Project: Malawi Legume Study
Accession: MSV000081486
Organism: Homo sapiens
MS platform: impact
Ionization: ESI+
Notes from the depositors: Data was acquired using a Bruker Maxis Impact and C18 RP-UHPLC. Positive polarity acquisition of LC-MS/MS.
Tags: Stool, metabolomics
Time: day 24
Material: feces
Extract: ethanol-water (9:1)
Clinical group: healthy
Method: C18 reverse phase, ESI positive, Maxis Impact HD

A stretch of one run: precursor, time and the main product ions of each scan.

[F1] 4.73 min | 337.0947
140.0655/0.70
147.0817/0.73
194.9463/0.79
210.8987/0.55
221.0075/0.91
222.9391/0.67
229.1031/1.00
243.8997/0.70
250.9477/0.58
255.0583/0.64
263.1380/0.70
290.9359/0.70
295.1166/0.73
301.0282/0.48
302.2200/0.67
316.8838/0.64
317.2115/0.67
320.2711/0.73
331.2154/0.61
335.2183/0.55

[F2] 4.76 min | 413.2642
76.0424/0.09
96.0940/0.10
120.0793/0.11
171.9306/0.08
175.1050/0.08
189.0079/0.10
198.1017/0.08
209.0233/0.08
216.0170/0.08
254.9180/0.08
271.2190/0.10
279.1524/0.09
289.1055/0.13
292.1714/0.09
308.9166/0.08
333.9462/0.09
339.2564/0.08
341.2943/0.10
361.0587/0.08
371.3855/0.09
411.2728/0.11
413.2669/1.00

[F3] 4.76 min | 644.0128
124.0098/0.05
167.1101/0.05
179.0110/0.05
184.0550/0.07
185.0880/0.05
242.0488/0.05
287.9548/0.07
312.1868/0.07
370.2535/0.07
411.2368/0.06
457.1191/0.06
513.2303/0.05
539.1517/0.06
539.9747/0.06
542.0075/0.05
556.8968/0.05
557.6340/0.05
561.8818/0.06
603.0313/0.08
614.8778/0.05
641.0066/0.23
644.0117/1.00

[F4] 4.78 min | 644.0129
126.0909/0.03
170.0320/0.04
233.0150/0.04
254.9304/0.03
308.9234/0.03
329.1561/0.04
331.9449/0.05
403.0005/0.03
451.0941/0.04
453.3166/0.04
465.2383/0.04
494.2999/0.05
513.1648/0.04
577.9177/0.04
595.2979/0.04
602.0266/0.10
603.0345/0.05
622.0581/0.05
624.2876/0.03
641.0106/0.11
641.2996/0.05
644.0123/1.00

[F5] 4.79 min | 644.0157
213.0640/0.03
216.0146/0.03
222.9709/0.04
246.9549/0.03
290.0709/0.03
312.1007/0.04
457.0526/0.03
465.1704/0.03
530.1664/0.03
572.0326/0.03
589.5366/0.03
601.7776/0.03
602.0187/0.08
603.0331/0.03
617.9843/0.04
622.0366/0.05
636.3303/0.04
639.9209/0.03
640.4116/0.04
641.0234/0.13
641.9932/0.03
644.0069/1.00

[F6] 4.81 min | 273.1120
135.0836/0.24
163.0789/0.21
165.0503/0.18
189.1245/0.17
209.1504/0.23
213.1694/0.16
223.0719/0.14
228.2245/0.25
234.9056/0.20
254.2450/1.00
273.1113/0.15

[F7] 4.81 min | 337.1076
130.0746/0.04
149.1330/0.05
157.0617/0.08
168.0109/0.06
177.0479/0.05
190.9727/0.05
205.9527/0.07
220.1102/0.05
230.8817/0.08
244.9135/0.05
250.9275/0.04
268.9831/0.05
274.8901/0.05
287.0261/0.05
319.0075/0.07
321.9186/0.05
328.6982/0.04
335.1546/0.04
335.2187/0.12
337.1029/1.00

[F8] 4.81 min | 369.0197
125.9929/0.51
212.0621/0.38
223.1381/0.35
228.9717/0.38
229.9225/0.81
245.9409/0.72
246.9197/0.55
247.9317/1.00
267.9848/0.46
271.9286/0.72
318.7048/0.57
324.1698/0.36
327.0254/0.38
347.0650/0.59
348.0021/0.62
348.9789/0.38
349.0107/0.42
350.0017/0.55
351.1633/0.36
354.0174/0.38
358.0051/0.45
362.9238/0.46

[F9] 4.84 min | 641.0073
168.1347/0.28
185.9768/0.29
269.9335/0.28
278.0212/0.34
295.1408/0.53
300.1744/0.48
306.8963/0.28
332.9480/0.31
344.0655/0.29
442.9113/0.37
443.2744/0.28
461.0872/0.30
481.3047/0.29
508.0210/0.34
539.9926/0.29
558.6478/0.39
560.9628/0.69
563.0251/0.30
595.2245/0.35
601.4236/0.36
602.0320/1.00
623.7918/0.36

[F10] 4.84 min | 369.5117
210.9160/0.56
212.9741/0.32
229.9194/0.40
247.9327/0.67
254.1960/0.32
254.9237/0.36
276.1670/0.36
288.9818/0.34
296.9320/0.44
297.9890/0.47
322.1304/0.38
329.3152/0.34
331.9495/0.40
338.9500/0.33
338.9951/1.00
339.4144/0.34
348.0009/0.55
348.3918/0.33
348.9996/0.97
355.9619/0.38
358.0031/0.62
361.2405/0.50

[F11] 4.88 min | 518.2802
149.1350/0.11
164.0465/0.15
185.0791/0.10
203.0201/0.10
208.0035/0.09
278.0117/0.09
291.0489/0.10
321.1624/0.14
329.1100/0.11
396.2336/0.10
413.2334/0.48
414.2432/0.12
415.2877/0.11
425.1056/0.11
431.2462/1.00
432.2448/0.21
449.2557/0.37
450.2612/0.09
463.8415/0.11
467.2623/0.17
495.2608/0.48
496.2779/0.13

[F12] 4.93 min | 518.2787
153.9153/0.09
373.2312/0.10
395.2262/0.14
413.1068/0.09
413.2325/0.44
414.2584/0.12
415.2296/0.08
429.2335/0.09
431.2492/1.00
432.2487/0.34
433.2498/0.09
440.5403/0.11
448.2414/0.21
449.2504/0.42
450.2632/0.19
465.2458/0.31
467.2712/0.39
468.2786/0.12
485.2761/0.11
493.2423/0.12
495.2659/0.77
496.2610/0.34

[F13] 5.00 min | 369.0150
99.0463/0.19
109.0940/0.14
167.9639/0.15
174.0592/0.18
232.9186/0.14
243.9369/0.46
246.9201/0.15
247.9351/0.55
250.9272/0.26
264.1575/0.19
290.2063/0.15
300.3642/0.18
318.7193/0.20
320.0006/0.16
334.9007/0.26
336.0727/0.16
340.0125/0.16
344.8441/0.19
348.7235/0.24
348.9919/0.22
358.0101/1.00
358.7830/0.16

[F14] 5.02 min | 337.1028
84.9987/0.07
89.0201/0.05
89.0600/0.06
121.1008/0.05
163.1434/0.11
203.0166/0.05
218.1263/0.08
223.0704/0.06
238.0237/0.04
245.0673/0.05
263.1119/0.05
265.1315/0.04
331.2196/0.05
335.2299/0.06
337.1005/1.00

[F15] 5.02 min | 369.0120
95.0880/0.32
145.0184/0.30
174.9566/0.39
188.9173/0.30
209.0296/0.30
209.9321/0.31
229.8962/0.30
244.1228/0.31
246.9111/0.30
247.9281/0.69
251.9338/0.43
289.9371/0.32
303.9357/0.32
309.6845/0.33
313.1301/0.55
328.7166/0.33
339.1572/0.35
346.1185/0.29
348.9918/1.00
357.2296/0.30
360.0148/0.34
367.2635/0.33

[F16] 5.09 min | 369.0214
128.9524/0.57
143.9926/0.50
165.9460/0.52
173.9390/0.52
204.9606/0.61
213.9602/0.62
243.9364/0.82
246.9844/0.55
251.9218/0.84
254.9200/0.84
297.9964/0.91
301.9326/0.62
307.9961/1.00
318.9944/0.66
322.6539/0.64
333.9532/0.54
337.7998/0.79
338.7315/0.68
339.0784/0.61
339.2169/0.89
348.7393/0.54
353.9535/0.66

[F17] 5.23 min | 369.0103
145.1079/0.66
166.9686/0.72
208.8949/0.60
221.0412/0.60
227.9214/0.60
251.9268/0.81
268.2621/1.00
280.2344/0.87
296.9897/0.77
307.9904/0.60
311.9493/0.70
321.1689/0.68
329.1100/0.60
329.9536/0.96
330.2082/0.60
336.1723/0.68
347.9983/1.00
348.6836/0.72
352.0969/0.72
356.2098/1.00
358.0233/0.68
367.1918/0.68

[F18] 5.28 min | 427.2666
93.0714/0.10
119.0893/0.06
142.0291/0.12
145.0995/0.10
203.1501/0.10
216.0606/0.06
254.2496/0.12
255.2492/0.12
259.1159/0.06
262.1502/0.07
270.1389/0.06
285.2405/1.00
287.2748/0.10
332.2166/0.07
367.0212/0.12
373.1874/0.07
383.0243/0.10
408.2488/0.08
409.2251/0.07
410.1819/0.06
425.0133/0.07
425.3447/0.13

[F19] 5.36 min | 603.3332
122.0597/0.08
140.0714/0.09
152.0692/0.09
170.0813/0.11
188.0905/0.56
189.0920/0.10
286.0680/0.11
294.0687/0.09
299.2545/1.00
300.2708/0.24
301.2617/0.11
321.1824/0.08
500.2806/0.15
501.2842/0.09
518.2879/0.62
519.2929/0.17
548.3007/0.14
549.2938/0.08
566.3065/0.55
584.3184/0.55
585.3152/0.11
603.3280/0.44

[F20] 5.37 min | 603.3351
122.0583/0.10
134.0586/0.16
140.0677/0.11
152.0711/0.15
170.0784/0.23
188.0889/0.66
206.0995/0.14
220.0358/0.18
294.0754/0.13
299.2561/1.00
300.2584/0.17
474.9998/0.11
500.2812/0.15
501.2769/0.10
518.2898/0.94
519.2916/0.29
548.3017/0.19
566.3128/0.51
567.3078/0.10
584.3165/0.33
585.3350/0.22
603.3349/0.55

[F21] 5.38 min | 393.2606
86.1035/0.07
181.9555/0.08
187.1476/0.08
199.9734/0.08
202.0569/0.07
228.9697/0.07
243.9437/0.07
247.9408/0.08
254.9089/0.12
257.1075/0.08
271.8752/0.08
309.1660/0.10
311.9488/0.07
335.2966/0.09
337.9297/0.06
348.9962/0.07
349.2110/0.08
353.3488/0.07
358.0128/0.06
369.0083/0.07
380.2390/0.09
393.2561/1.00

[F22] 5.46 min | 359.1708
97.0282/0.12
105.0709/0.10
107.0513/0.10
140.9881/0.18
142.0422/0.10
154.9436/0.09
161.1299/0.09
177.0034/0.16
215.1769/0.11
221.1547/0.09
243.9318/0.09
278.1398/0.11
333.7008/0.13
338.4191/0.09
339.2836/0.12
341.2368/0.09
341.2612/0.14
342.2536/0.11
348.2108/0.09
355.9521/0.17
357.2599/0.47
359.1724/1.00

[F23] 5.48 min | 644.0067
157.0605/0.10
188.0888/0.11
286.8700/0.07
321.0402/0.09
337.2151/0.08
337.2628/0.13
339.7776/0.08
362.1650/0.07
391.0308/0.09
519.5555/0.11
543.2695/0.08
556.5881/0.07
556.6412/0.08
562.0211/0.07
564.9598/0.07
596.9178/0.07
597.2730/0.07
602.0177/0.17
622.0330/0.09
637.9776/0.08
641.0009/0.09
644.0068/1.00

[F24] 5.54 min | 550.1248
80.9518/0.58
136.9305/0.45
164.9574/0.34
166.0003/0.43
187.0740/0.38
190.9653/0.43
191.1069/0.34
210.9644/0.80
302.8764/0.37
371.0665/0.34
378.1527/0.37
396.0660/0.38
423.1047/0.35
435.1803/1.00
453.1955/0.72
458.9140/0.36
478.2209/0.71
479.2338/0.69
485.9233/0.35
510.0034/0.36
538.6937/0.34
547.2576/0.38

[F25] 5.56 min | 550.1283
118.9231/0.30
151.9769/0.37
154.9388/0.48
179.9721/0.27
201.9806/0.24
228.9741/0.26
233.0069/0.28
272.9910/0.27
305.0054/0.37
395.4120/0.32
435.1481/0.24
435.1883/0.62
448.4971/0.25
453.1886/0.62
477.2929/0.31
478.2224/0.63
479.2426/0.33
494.2110/0.42
496.2336/1.00
517.0364/0.28
539.9995/0.28
548.2795/0.25

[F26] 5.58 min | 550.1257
123.0779/0.23
129.1006/0.35
136.9304/0.65
207.2042/0.27
214.9097/0.25
228.9813/0.56
289.2374/0.23
379.1626/0.32
394.7259/0.28
426.1996/0.47
435.1830/0.25
437.1910/0.38
453.1815/0.63
465.1318/0.28
471.2122/0.44
478.0697/0.30
478.2171/1.00
479.2241/0.62
484.2475/0.33
496.2361/0.55
548.0502/0.65
548.2942/0.24

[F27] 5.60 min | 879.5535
173.0207/0.08
220.9006/0.08
235.0756/0.10
258.2759/0.08
268.2624/0.10
299.2562/0.38
300.2509/0.16
356.0325/0.11
383.8607/0.09
388.2151/0.08
419.2180/0.11
426.1826/0.11
440.2775/1.00
441.2769/0.25
442.1825/0.10
450.3892/0.08
452.9131/0.08
477.9937/0.11
495.3405/0.08
513.1581/0.08
740.4621/0.09
746.7492/0.08

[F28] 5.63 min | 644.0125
126.0877/0.07
140.0719/0.10
184.9868/0.07
200.9207/0.07
203.1151/0.09
231.1595/0.07
256.0036/0.08
263.2057/0.10
312.1679/0.09
325.1554/0.07
375.0357/0.09
426.7826/0.08
434.9192/0.08
439.9586/0.07
457.9864/0.08
463.6887/0.08
472.7767/0.10
546.2318/0.07
576.0070/0.08
641.0109/0.17
641.5109/0.10
644.0123/1.00

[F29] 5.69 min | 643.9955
97.9986/0.85
200.0522/0.70
307.2003/0.65
411.0320/0.82
447.1443/0.65
458.1858/0.70
471.2067/0.67
485.2279/0.67
517.1545/0.67
522.0103/0.92
525.7586/0.75
527.2780/0.65
548.1542/0.67
550.6932/0.67
553.0031/0.73
569.1241/0.75
586.4879/0.85
622.0534/0.80
626.4184/0.85
641.3884/0.87
642.1384/0.67
642.3995/1.00

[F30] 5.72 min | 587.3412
122.0623/0.21
140.0696/0.27
158.0822/0.34
159.0860/0.07
176.0899/0.33
208.0458/0.06
209.0421/0.06
220.0281/0.08
276.0587/0.10
313.2235/0.07
313.2721/1.00
314.2756/0.14
454.2895/0.07
514.2922/0.13
532.3044/0.44
533.3046/0.16
533.3319/0.12
550.2957/0.11
554.2725/0.06
558.0240/0.06
568.3250/0.14
587.3378/0.14
